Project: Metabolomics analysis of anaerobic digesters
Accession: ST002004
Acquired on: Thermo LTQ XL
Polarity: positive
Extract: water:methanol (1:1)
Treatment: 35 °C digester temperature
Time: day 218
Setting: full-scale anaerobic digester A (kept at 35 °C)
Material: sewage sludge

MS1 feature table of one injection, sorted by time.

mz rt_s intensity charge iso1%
124.087 402 1.8e4 - -
477.308 402 1.6e4 - -
292.274 402 9.5e3 - -
481.261 402 9.4e3 - -
394.353 402 8.5e3 - -
476.306 403 5.2e4 1 21
407.205 403 4.1e4 1 15
453.323 403 1.2e4 - -
165.109 404 4.2e4 - -
244.092 404 3.9e4 - -
363.141 404 1.9e4 - -
60.044 405 3.4e5 - -
79.989 405 2.3e5 - -
342.212 405 4.1e4 - -
497.234 405 2.3e4 - -
381.152 405 1.5e4 - -
286.310 405 1.0e4 - -
325.071 405 9.4e3 - -
406.202 406 1.9e5 - -
111.066 406 2.2e4 - -
118.086 407 4.7e4 - -
114.091 407 1.6e4 - -
291.276 407 1.0e4 - -
390.357 407 1.0e4 - -
165.109 408 5.5e4 - -
290.279 408 8.9e3 - -
300.289 409 5.7e4 1 26
360.222 409 2.8e4 - -
304.299 409 2.1e4 - -
513.230 409 1.2e4 - -
432.281 409 8.9e3 - -
282.048 409 8.2e3 - -
358.343 410 1.8e4 - -
165.109 410 4.9e4 - -
286.119 410 1.9e4 - -
356.352 410 1.7e4 - -
474.290 410 1.4e4 - -
112.896 410 1.0e4 - -
274.286 412 4.1e4 - -
274.262 412 4.0e4 - -
